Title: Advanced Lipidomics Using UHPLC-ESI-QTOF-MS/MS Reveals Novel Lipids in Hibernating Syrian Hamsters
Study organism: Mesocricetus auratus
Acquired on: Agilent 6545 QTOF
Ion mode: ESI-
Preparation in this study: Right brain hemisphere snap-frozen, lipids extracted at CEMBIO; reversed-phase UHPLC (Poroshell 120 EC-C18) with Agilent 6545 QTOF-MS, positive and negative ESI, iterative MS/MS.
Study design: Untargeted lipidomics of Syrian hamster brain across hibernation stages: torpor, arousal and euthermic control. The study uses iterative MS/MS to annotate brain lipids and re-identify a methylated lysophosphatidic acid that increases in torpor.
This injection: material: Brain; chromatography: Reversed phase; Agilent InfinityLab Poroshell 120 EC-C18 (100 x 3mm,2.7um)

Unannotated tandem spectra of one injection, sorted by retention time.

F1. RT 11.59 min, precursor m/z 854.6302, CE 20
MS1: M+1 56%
{"m_z": [794.610,772.625,773.629,80.917,795.611,112.982,99.020,352.322,814.578,774.635,98.953,368.374,323.004,489.896,173.066,650.534,690.517,242.177,78.919,135.889,662.134,592.565,795.871,352.985,768.446,593.563,593.271,405.494,561.009,289.053,215.164,749.713,798.608,85.095,796.254,398.852],
 "relInt": [1000,375,175,126,120,113,109,108,84,80,78,73,67,65,60,58,55,52,50,47,42,41,41,40,37,37,35,34,31,31,29,26,26,25,23,23]}

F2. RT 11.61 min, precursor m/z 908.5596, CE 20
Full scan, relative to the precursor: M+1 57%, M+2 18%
{"m_z": [826.556,744.554,281.249,908.557,745.562,135.031,827.561,99.022,609.638,242.018,805.964,695.941,133.993,304.782,283.260,847.240,802.955,806.988,876.879,722.960,283.233,755.602,874.689,312.298,119.946,255.230,89.025,282.249,50.946,61.915,473.515,59.013,635.063,895.073,744.952,870.346],
 "relInt": [1000,772,172,167,117,80,62,55,55,53,50,45,41,40,39,38,38,36,33,32,31,31,30,28,28,28,27,27,26,25,24,24,24,23,23,22]}

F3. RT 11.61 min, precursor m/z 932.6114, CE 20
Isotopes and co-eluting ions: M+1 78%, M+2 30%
{"m_z": [158.974,130.942,143.989,100.933,781.788,330.384,806.943,133.989,514.165,774.643,858.546,275.061,790.274,753.560,142.018,146.047,336.833,680.628,116.973,378.102,412.352,678.345,132.038,395.162,690.792,513.825,713.573,608.892,283.228,159.971,404.410,584.285,726.243,851.575,85.007,724.035],
 "relInt": [1000,322,293,262,68,62,62,56,53,51,47,43,40,39,38,38,35,33,32,31,31,30,30,30,29,28,27,27,27,27,26,25,25,24,23,22]}

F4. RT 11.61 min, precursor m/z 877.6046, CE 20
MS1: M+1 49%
{"m_z": [877.607,528.310,389.883,462.345,796.548,701.446,223.151,103.000,858.556,143.122,841.564,281.238,640.091,416.292,95.975,554.039,815.797,819.573,798.413,411.258,309.147,61.989,816.216,524.610,837.640,43.049,780.390,715.054,410.696,295.039,464.020,807.511,872.696],
 "relInt": [1000,30,22,15,15,14,14,13,13,13,12,12,10,10,10,9,9,8,8,8,7,7,7,7,7,7,7,7,7,7,6,5,5]}

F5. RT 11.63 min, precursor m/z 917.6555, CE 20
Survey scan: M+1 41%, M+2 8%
{"m_z": [917.658,143.992,130.943,619.961,72.993,61.989,805.053,703.482,619.061,397.334,900.924,857.610,786.614,389.779,275.163,836.522,661.115,132.949,110.976,116.973,482.952,753.561,42.937,835.557,837.145,84.111,524.032,681.262,784.199,834.553,846.522,911.218,100.933,199.991,911.731],
 "relInt": [1000,76,64,38,37,34,32,30,28,28,21,21,18,18,18,17,16,16,16,15,15,15,12,12,11,11,11,10,10,9,9,8,7,7,5]}

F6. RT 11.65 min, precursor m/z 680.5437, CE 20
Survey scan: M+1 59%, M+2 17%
{"m_z": [112.985,272.225,621.561,269.176,196.035,112.941,632.004,457.312,59.014,291.202,68.996,302.919,61.989,654.892,297.234,136.020,609.864,109.090],
 "relInt": [1000,46,39,39,38,37,36,33,33,33,33,29,28,28,27,22,21,20]}

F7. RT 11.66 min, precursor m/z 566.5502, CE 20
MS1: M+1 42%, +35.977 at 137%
{"m_z": [566.552,141.016,59.014,308.292,262.011,339.197,251.236,239.237,276.984,339.286,319.230,117.040,485.254,540.867,435.290,360.651,346.848,255.230,265.253,400.026,382.168,392.700,555.692,535.530,151.869,291.196,192.237,403.097,104.892,159.027,324.301],
 "relInt": [1000,177,167,120,111,90,83,72,66,66,64,54,43,43,41,41,40,39,37,35,31,30,30,27,23,22,21,20,19,18,9]}

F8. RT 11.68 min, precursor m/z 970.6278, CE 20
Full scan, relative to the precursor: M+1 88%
{"m_z": [158.974,100.933,159.974,725.195,636.325,472.230,127.054,910.629,229.815,160.025,970.630,126.057,57.929,873.983,257.317,822.569,358.714,882.846],
 "relInt": [1000,153,51,42,38,38,31,27,27,24,24,23,23,21,21,21,20,20]}

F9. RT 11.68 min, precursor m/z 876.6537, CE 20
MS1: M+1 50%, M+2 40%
{"m_z": [836.642,876.650,816.652,61.987,838.635,794.568,795.577,63.992,219.771,116.973,819.636,199.138,837.638,410.362,118.922,518.190,844.379,818.637,283.263,784.627,89.026,789.199,508.341,844.620,723.529,281.716,534.099,563.435,648.594,118.969,524.265,357.116,414.160,498.308,819.085,723.131],
 "relInt": [1000,901,782,716,507,477,474,427,427,424,344,290,278,262,248,237,233,219,212,202,190,179,177,176,164,163,162,159,151,151,144,141,141,135,132,127]}

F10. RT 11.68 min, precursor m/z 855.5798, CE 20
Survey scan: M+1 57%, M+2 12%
{"m_z": [112.985,836.643,68.995,98.027,795.566,397.742,99.022,62.950,730.669,226.189,674.990,818.658,572.462,773.635,444.131,616.564,819.672,458.496,835.637,767.935,818.628,634.292,850.185,369.101],
 "relInt": [1000,118,109,102,92,85,85,71,67,50,43,38,38,38,36,35,32,31,31,31,30,28,26,20]}

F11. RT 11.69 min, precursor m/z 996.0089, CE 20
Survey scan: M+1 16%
{"m_z": [581.956,469.945,805.987,357.930,603.956,693.973,379.930,481.957,141.846,945.445,330.729,140.861,603.878,604.962,744.353,111.004,268.099,776.491,503.316,774.769,593.987,245.918,59.013,503.963,107.051,280.189,311.295,802.285,92.993,248.179,582.952,299.130,424.428,809.062,141.014,564.540],
 "relInt": [1000,609,406,357,235,198,151,119,110,101,99,98,96,88,88,86,79,75,75,72,70,68,66,66,62,62,61,59,58,57,57,53,52,51,50,46]}

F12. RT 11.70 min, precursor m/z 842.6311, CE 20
{"m_z": [782.649,85.008,755.561,89.025,783.652,802.635,179.056,100.931,620.592,756.557,113.023,337.311,334.368,473.305,61.989,84.011,211.252,161.044,159.979,289.154,791.759,824.604,730.428],
 "relInt": [1000,633,161,125,90,71,67,50,40,33,30,28,28,27,27,25,25,24,23,22,22,21,20]}

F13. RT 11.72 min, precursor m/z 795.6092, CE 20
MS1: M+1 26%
{"m_z": [795.611,745.616,324.961,59.012,158.018,757.633,112.982,143.017,762.754,311.289,389.113,303.230,171.064,209.814,543.237,645.959,786.497,572.087,132.942,757.524,403.341,467.243,730.959,631.837,619.813,158.973,329.127,714.544,790.104,640.232,589.178,375.288,332.224,549.190,426.513,559.400],
 "relInt": [1000,121,87,87,69,56,55,40,40,39,39,39,38,36,36,35,33,33,30,28,26,25,25,25,24,23,22,22,21,21,20,19,18,17,15,13]}

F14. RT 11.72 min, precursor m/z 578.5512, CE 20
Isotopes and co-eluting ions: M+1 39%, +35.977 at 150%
{"m_z": [519.370,59.013,578.548,322.311,405.279,191.053,308.297,427.454,171.100,462.867,486.671,339.300,268.262,283.258,127.050,129.087,546.517,521.200,294.281,296.299,519.568,60.015,279.270,353.343,519.717,402.079],
 "relInt": [1000,988,488,72,64,56,51,40,38,34,34,34,34,31,30,29,29,27,24,24,23,23,22,22,21,20]}

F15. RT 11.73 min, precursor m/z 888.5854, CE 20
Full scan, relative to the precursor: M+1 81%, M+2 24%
{"m_z": [130.944,61.989,100.934,131.945,258.055,815.666,87.043,385.224,157.074,646.066,814.647,131.053,277.184,116.973,189.111,216.987,828.691,728.736,756.634,291.077,746.327,742.364,806.622,131.033,256.214,503.566,744.992,344.045,467.407,304.115,489.327,559.056,666.639,129.946,768.832,131.164],
 "relInt": [1000,408,284,105,100,94,87,83,76,72,70,67,64,61,60,60,59,54,54,52,51,46,43,41,41,40,38,35,33,30,28,27,26,23,23,21]}

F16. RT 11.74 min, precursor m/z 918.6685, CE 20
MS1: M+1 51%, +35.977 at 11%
{"m_z": [918.670,158.975,159.976,636.466,61.989,859.638,80.914,118.924,564.657,672.853,116.928,836.584,425.137,858.647,156.978,866.935,161.080,769.314,411.686,836.655,717.131,478.123,795.685,815.240,837.547,795.576,462.284,504.073,49.069,781.438,180.934,277.190,426.342,48.927,687.981,127.057],
 "relInt": [1000,154,64,56,47,44,43,38,37,36,36,32,31,31,30,30,25,25,24,24,23,22,21,21,21,20,19,17,17,16,15,15,15,14,14,14]}

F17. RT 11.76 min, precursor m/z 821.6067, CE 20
{"m_z": [61.988,747.581,158.970,747.621,281.245,761.018,358.411,746.632,493.288,264.026,607.075,591.897,295.228,692.987,272.701,78.919,258.036,59.015,617.390,155.172,145.896],
 "relInt": [1000,80,60,50,50,48,38,35,32,30,28,27,27,27,25,24,23,23,22,21,20]}

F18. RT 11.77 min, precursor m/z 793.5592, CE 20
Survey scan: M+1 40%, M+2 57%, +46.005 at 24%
{"m_z": [793.559,384.317,248.135,570.943,131.033,42.957,711.226,331.262,640.965,272.231,467.484,590.173,256.236,61.987,327.271,273.293,753.158,529.324,682.360,757.647,547.400,47.076,207.976,758.641,263.964,273.086,215.786,130.946,329.097,548.580,346.796,426.473,339.328,713.182,733.020,441.010],
 "relInt": [1000,333,283,254,227,189,171,130,124,117,108,107,107,107,104,100,97,95,90,87,86,85,85,79,78,78,78,74,71,70,67,64,63,56,56,50]}

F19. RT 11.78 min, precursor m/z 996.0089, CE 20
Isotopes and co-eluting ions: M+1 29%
{"m_z": [581.958,603.958,469.940,805.982,357.930,379.935,827.991,152.004,754.695,693.966,223.018,141.014,727.995,245.919,171.025,469.891,116.973,705.995,759.071,251.722,694.450,325.181,888.772,341.934,481.961,593.979,112.986,992.584,831.085,567.161,306.720,745.150,509.839,590.257,603.177,59.016],
 "relInt": [1000,593,474,428,396,394,382,314,313,277,255,247,245,227,225,225,197,195,185,182,176,176,175,169,168,166,138,122,119,119,111,107,107,90,86,86]}

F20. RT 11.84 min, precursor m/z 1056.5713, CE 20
{"m_z": [799.650,800.653,798.646,89.025,344.234,706.683,323.122,633.853,884.303,1041.150,974.563,325.181,231.123,740.897,456.178,231.039,200.872,185.150,230.136,257.136,805.686,799.100,668.219,79.080,288.793,629.698,1056.568,544.875,801.031,1036.622,636.255,86.992,810.555,586.305,781.031,824.646],
 "relInt": [1000,594,517,324,221,217,190,162,142,131,126,120,120,119,118,113,110,108,101,99,95,91,88,88,83,81,80,76,72,65,61,60,58,58,58,55]}

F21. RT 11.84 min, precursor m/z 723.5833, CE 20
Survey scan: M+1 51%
{"m_z": [723.578,83.050,485.349,663.621,59.013,211.100,426.364,127.040,687.471,255.226,409.295,61.989,443.304,378.987,507.598,499.340,113.023,431.654,371.341,649.604,718.826,131.958,664.596,229.109,132.953,292.157,68.994,635.628,619.559,343.317,325.243,622.160,546.913,655.712,77.078,277.051],
 "relInt": [1000,692,592,545,537,468,462,434,430,415,381,347,324,293,258,240,238,207,205,184,171,163,157,153,151,143,138,135,133,123,116,109,109,100,96,82]}

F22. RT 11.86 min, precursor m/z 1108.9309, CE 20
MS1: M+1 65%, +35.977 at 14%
{"m_z": [824.660,825.663,1108.932,309.172],
 "relInt": [1000,83,43,31]}

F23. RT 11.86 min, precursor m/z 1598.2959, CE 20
{"m_z": [798.647,1598.300,799.646,655.293],
 "relInt": [1000,284,59,23]}

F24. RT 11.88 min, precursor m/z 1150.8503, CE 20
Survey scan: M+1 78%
{"m_z": [325.182,1150.851,277.335,148.899,1068.812,252.893,220.080,302.123,220.941,537.486,97.120,899.933,1059.563,330.801,389.454,864.399,1045.032,828.254,70.924,786.526,311.369,645.862,476.681,325.661,543.116,853.977,55.031,273.178],
 "relInt": [1000,295,57,50,48,44,44,39,36,35,34,34,32,31,29,29,28,27,27,25,24,24,22,22,22,21,20,20]}

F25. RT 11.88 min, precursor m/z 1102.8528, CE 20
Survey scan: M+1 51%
{"m_z": [277.184,1102.850,430.376,824.656,544.964,423.229,738.959,385.257,958.881,690.734,145.870,79.957,765.174,892.443,992.036,287.236,915.438,483.277],
 "relInt": [1000,260,46,42,39,38,31,31,30,30,29,27,27,26,26,25,24,22]}

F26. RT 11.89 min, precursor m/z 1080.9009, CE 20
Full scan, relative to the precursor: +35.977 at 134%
{"m_z": [824.659,825.664,158.974,311.167,255.064,568.261,325.183,280.975,141.014,195.807,798.636,364.834,1080.890,639.941,254.071,311.903,223.173,490.307,703.407,796.587,253.065,826.102,87.062,958.064,147.816,858.688,661.910,661.079,715.551,225.093,719.097,874.328,82.049,346.700,824.944,962.371],
 "relInt": [1000,264,166,98,95,95,92,86,85,83,79,73,71,70,68,66,64,64,61,58,56,56,53,51,49,49,44,44,42,42,42,40,38,38,36,34]}

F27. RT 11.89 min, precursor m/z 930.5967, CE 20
{"m_z": [130.943,311.166,131.036,100.933,798.650,104.033,141.016,167.930,858.841,848.535,127.048,256.069,848.504,915.071,144.811,930.599,325.181,326.781,848.626,485.435,799.650,799.149,624.199,379.881,898.652,158.974,678.915,427.104,500.918,698.511,516.064,807.639,460.372,703.066,338.718,286.297],
 "relInt": [1000,206,201,194,154,150,124,109,104,100,95,88,86,84,82,78,76,72,70,70,68,67,64,62,60,56,54,51,51,50,46,46,44,42,41,40]}

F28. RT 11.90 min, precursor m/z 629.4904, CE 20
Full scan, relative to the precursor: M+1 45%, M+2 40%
{"m_z": [177.038,213.150,59.013,336.743,246.178,117.055,547.217,216.118,318.903,291.202,274.035,593.564,504.479,539.308,199.171,220.766,242.178,278.847,596.741,191.840,412.910],
 "relInt": [1000,687,662,600,549,501,455,399,391,391,354,345,336,327,319,308,272,256,206,172,157]}

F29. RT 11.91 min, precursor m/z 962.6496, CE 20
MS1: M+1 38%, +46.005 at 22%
{"m_z": [798.645,902.617,635.150,354.337,59.013,760.990,729.478,399.484,357.044,380.680,490.158,675.217,178.972,402.686,765.106,634.512,798.982,120.932,400.446,618.577,347.917,673.773,809.567,61.987,330.314,584.233,171.032,880.678,392.789,153.028,645.403,457.233,824.665,57.017,805.991,447.860],
 "relInt": [1000,586,414,242,233,223,217,209,207,203,202,202,195,184,184,178,172,169,168,161,148,143,134,133,130,124,117,115,115,114,106,104,103,99,96,96]}

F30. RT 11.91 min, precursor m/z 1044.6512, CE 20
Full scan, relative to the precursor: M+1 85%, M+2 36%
{"m_z": [820.630,636.588,984.638,245.063,182.147,519.956,82.065,442.870,551.245,472.200,224.010,665.886,1044.651,687.745,332.875,798.648,750.324,234.144,279.080,354.808,312.118,236.987,219.086,536.311,256.954,821.344,143.043,838.926,643.374,589.078,980.926,523.502,782.638,734.442,1030.569,122.986],
 "relInt": [1000,461,400,324,313,311,307,290,281,250,240,237,208,194,190,190,181,177,164,153,152,150,144,139,138,136,132,131,120,120,119,110,102,101,101,100]}

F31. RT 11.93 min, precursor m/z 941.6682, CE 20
{"m_z": [130.943,131.943,131.035,100.933,821.633,101.934,141.018,881.651,59.013,567.775,156.987,158.975,391.899,533.497,809.674,851.605,754.227,678.924,132.034,83.015,808.666,808.073,228.794,128.949,296.725,318.200],
 "relInt": [1000,264,188,147,81,81,80,54,41,40,40,39,39,36,36,35,34,34,32,31,30,30,30,27,26,21]}

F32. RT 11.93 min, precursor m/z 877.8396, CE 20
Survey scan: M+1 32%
{"m_z": [283.263,284.268,592.565,593.568,803.665,804.663,818.620,59.013,161.080,742.383,61.986,802.610,796.587,846.623,323.110,715.049,808.090,295.947,284.317,234.943,758.384,789.258,859.594,857.673,622.698,835.778,285.813,69.009,812.465,281.249,154.061],
 "relInt": [1000,419,387,340,276,139,115,82,71,70,68,57,55,53,49,45,44,42,42,41,41,39,38,34,33,31,30,29,27,21,21]}

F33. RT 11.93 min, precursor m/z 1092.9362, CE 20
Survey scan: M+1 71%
{"m_z": [808.667,809.673,1092.935,118.969,780.389,552.125,428.511,113.023,976.968],
 "relInt": [1000,125,65,34,31,29,29,28,21]}

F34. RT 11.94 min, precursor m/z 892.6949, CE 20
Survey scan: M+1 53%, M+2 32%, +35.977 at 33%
{"m_z": [83.025,832.649,82.953,61.988,810.673,84.027,284.264,564.088,808.663,136.957,838.916,298.153,884.127,108.902,152.994,59.014,475.316,112.983,718.044,241.864,68.001,264.217],
 "relInt": [1000,178,94,88,82,45,39,35,35,34,33,32,31,30,28,28,26,26,24,23,23,21]}

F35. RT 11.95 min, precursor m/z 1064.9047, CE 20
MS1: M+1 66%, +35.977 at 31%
{"m_z": [808.667,1064.902,809.671,808.827,255.091,730.114,808.474,255.235,811.574,760.664,414.911,338.699,889.581,275.213,147.006,1053.520,900.654,899.546,427.886,1004.630,911.836,243.185,525.621,456.780,809.134,825.876,278.749,345.219,809.200],
 "relInt": [1000,101,62,57,55,46,44,43,41,39,38,36,35,34,34,28,27,26,25,25,24,23,23,23,23,23,22,22,20]}

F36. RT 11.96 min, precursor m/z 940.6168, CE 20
{"m_z": [112.985,130.943,68.996,139.006,131.033,141.017,100.933,320.231,453.954,715.961],
 "relInt": [1000,327,124,76,68,47,38,29,28,27]}

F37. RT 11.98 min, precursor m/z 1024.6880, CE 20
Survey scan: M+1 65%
{"m_z": [800.661,223.019,141.017,822.642,904.643,964.666,801.662,102.975,357.662,882.666,965.671,224.020,905.655,59.013,603.963,557.972,447.977,142.018,693.965,357.931,838.674,747.695,965.727,608.592,424.994,822.740,528.142,498.456,379.935,380.938,779.651,675.407,469.937,883.652,898.621,992.655],
 "relInt": [1000,837,488,250,247,231,119,65,54,54,52,52,48,46,45,43,42,42,38,33,32,31,30,29,27,27,25,24,24,24,23,22,22,22,22,21]}

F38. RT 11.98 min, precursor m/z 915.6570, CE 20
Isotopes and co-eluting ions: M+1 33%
{"m_z": [112.985,915.660,68.996,460.210,638.097],
 "relInt": [1000,97,71,24,21]}

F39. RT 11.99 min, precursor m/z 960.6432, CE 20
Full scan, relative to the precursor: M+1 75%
{"m_z": [158.975,100.933,130.943,311.278,900.624,960.649,159.975,616.625,147.062,143.018,156.990],
 "relInt": [1000,90,75,40,29,29,25,24,24,23,23]}

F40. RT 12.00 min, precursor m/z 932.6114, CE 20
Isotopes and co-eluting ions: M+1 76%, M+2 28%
{"m_z": [130.944,118.924,100.933,131.034,872.625,800.661,119.921,932.606,116.973,142.018,339.196,118.024,526.585,99.926,780.185,850.643,117.018,883.611,778.333,827.771,873.609,801.656,900.664,141.018,527.281,868.164,87.043,96.027,301.093],
 "relInt": [1000,216,154,145,126,108,96,64,61,44,40,34,31,31,31,27,27,27,27,24,24,24,24,23,23,22,21,21,20]}
